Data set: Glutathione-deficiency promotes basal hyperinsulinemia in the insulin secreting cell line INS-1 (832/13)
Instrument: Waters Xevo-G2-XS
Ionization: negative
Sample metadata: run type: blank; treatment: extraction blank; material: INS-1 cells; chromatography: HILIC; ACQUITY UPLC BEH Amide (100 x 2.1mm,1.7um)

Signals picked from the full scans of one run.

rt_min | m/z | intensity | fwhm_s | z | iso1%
0.96 | 520.436 | 5.6e3 | 5 | 1 | 35
0.96 | 570.545 | 5.2e3 | 3 | 1 | 39
0.96 | 285.113 | 4.5e3 | 4 | 1 | 29
0.96 | 543.290 | 4.0e3 | 5 | 1 | 31
0.96 | 215.162 | 4.0e3 | 2 | - | -
0.96 | 146.023 | 4.0e3 | 38 | - | -
0.96 | 557.305 | 3.6e3 | 5 | - | -
0.97 | 421.329 | 2.1e4 | 6 | 1 | 32
0.97 | 590.515 | 6.2e3 | 5 | 1 | 37
0.97 | 641.395 | 5.5e3 | 3 | 1 | 37
0.97 | 499.206 | 4.2e3 | 3 | 1 | 32
0.97 | 447.344 | 3.8e3 | 7 | 1 | 29
0.97 | 492.403 | 3.0e3 | 11 | - | -
0.97 | 242.101 | 3.0e3 | 15 | - | -
0.97 | 158.060 | 1.1e4 | 12 | - | -
0.97 | 215.165 | 4.0e3 | 2 | - | -
0.97 | 587.428 | 2.9e3 | 5 | - | -
0.97 | 361.037 | 2.8e3 | 7 | - | -
0.98 | 226.110 | 6.3e3 | 6 | - | -
0.98 | 248.579 | 6.1e3 | 18 | - | -
0.98 | 269.249 | 8.1e3 | 5 | - | -
0.98 | 185.012 | 4.3e3 | 13 | - | -
0.98 | 298.154 | 3.0e3 | 9 | - | -
0.99 | 257.237 | 4.2e3 | 4 | - | -
1.00 | 285.269 | 3.3e3 | 2 | - | -
1.00 | 140.985 | 6.9e3 | 11 | - | -
1.01 | 99.924 | 3.6e3 | 35 | - | -
1.01 | 215.162 | 3.4e3 | 4 | - | -
1.01 | 257.241 | 3.6e3 | 11 | - | -
1.01 | 266.739 | 3.5e3 | 4 | - | -
1.01 | 141.091 | 3.4e3 | 6 | - | -
1.02 | 270.208 | 3.7e3 | 9 | - | -
1.04 | 233.923 | 6.3e3 | 4 | - | -
1.05 | 256.958 | 1.6e4 | 4 | 1 | 17
1.05 | 241.073 | 1.2e4 | 3 | - | -
1.05 | 221.028 | 3.2e3 | 4 | - | -
1.06 | 268.095 | 3.4e3 | 2 | - | -
1.07 | 278.937 | 3.4e3 | 6 | - | -
1.07 | 243.115 | 3.3e3 | 3 | - | -
1.08 | 285.206 | 3.9e3 | 9 | - | -
1.09 | 185.117 | 8.2e3 | 19 | 1 | 14
1.09 | 351.133 | 3.5e3 | 3 | - | -
1.09 | 177.091 | 6.0e3 | 4 | 1 | 17
1.09 | 279.235 | 4.6e3 | 2 | 1 | 20
1.10 | 375.178 | 1.7e4 | 4 | 1 | 28
1.10 | 361.163 | 1.6e4 | 4 | 1 | 20
1.10 | 609.340 | 1.3e4 | 3 | 1 | 41
1.10 | 378.152 | 8.1e3 | 4 | 1 | 32
1.10 | 253.142 | 6.6e3 | 5 | - | -
1.10 | 431.239 | 5.1e3 | 3 | 1 | 29
1.10 | 205.123 | 4.6e3 | 4 | 1 | 20
1.10 | 201.113 | 4.2e3 | 3 | - | -
1.10 | 571.395 | 3.3e3 | 3 | 1 | 44
1.10 | 192.114 | 1.1e4 | 4 | - | -
1.10 | 347.147 | 3.6e3 | 4 | - | -
1.11 | 235.133 | 8.2e3 | 4 | - | -
1.11 | 207.138 | 7.2e3 | 4 | - | -
1.11 | 397.080 | 3.6e3 | 5 | - | -
1.11 | 362.164 | 3.0e3 | 4 | - | -
1.11 | 395.083 | 4.5e3 | 4 | - | -
1.12 | 169.047 | 4.7e3 | 4 | - | -
1.13 | 217.109 | 8.6e3 | 7 | - | -
1.13 | 209.129 | 5.4e3 | 5 | - | -
1.13 | 279.231 | 4.4e3 | 3 | - | -
1.13 | 268.739 | 3.8e3 | 13 | - | -
1.13 | 209.126 | 5.4e3 | 3 | - | -
1.13 | 255.091 | 3.8e3 | 3 | - | -
1.14 | 266.739 | 4.0e3 | 3 | - | -
1.14 | 221.031 | 3.2e3 | 7 | - | -
1.14 | 184.822 | 2.9e3 | 5 | - | -
1.15 | 182.824 | 6.0e3 | 4 | - | -
1.15 | 270.208 | 3.0e3 | 5 | - | -
1.17 | 234.923 | 4.6e3 | 5 | - | -
1.17 | 327.182 | 4.5e3 | 44 | - | -
1.17 | 309.170 | 1.1e4 | 14 | 1 | 21
1.17 | 271.229 | 5.0e3 | 4 | 1 | 21
1.18 | 237.090 | 6.5e3 | 2 | - | -
1.18 | 278.937 | 3.9e3 | 4 | - | -
1.19 | 314.871 | 4.5e3 | 26 | 1 | 25
1.19 | 346.157 | 3.4e3 | 11 | - | -
1.20 | 165.055 | 1.5e4 | 11 | 1 | 18
1.20 | 217.109 | 9.6e3 | 16 | - | -
1.20 | 247.119 | 6.5e3 | 8 | - | -
1.21 | 345.155 | 1.6e4 | 11 | - | -
1.21 | 467.126 | 3.6e3 | 4 | - | -
1.21 | 393.296 | 3.5e3 | 4 | 1 | 32
1.21 | 233.044 | 3.1e3 | 11 | - | -
1.21 | 215.075 | 2.9e3 | 8 | - | -
1.21 | 129.054 | 5.1e3 | 10 | - | -
1.22 | 183.063 | 4.3e3 | 12 | - | -
1.22 | 139.063 | 3.8e3 | 10 | - | -
1.22 | 221.028 | 3.2e3 | 7 | - | -
1.22 | 179.034 | 9.1e3 | 14 | - | -
1.22 | 285.206 | 4.2e3 | 9 | - | -
1.22 | 137.029 | 2.9e3 | 3 | - | -
1.23 | 649.416 | 2.9e3 | 27 | - | -
1.24 | 269.249 | 5.3e3 | 4 | - | -
1.25 | 256.962 | 1.8e4 | 22 | - | -
1.25 | 269.246 | 5.1e3 | 3 | - | -
1.26 | 193.084 | 5.2e3 | 17 | - | -
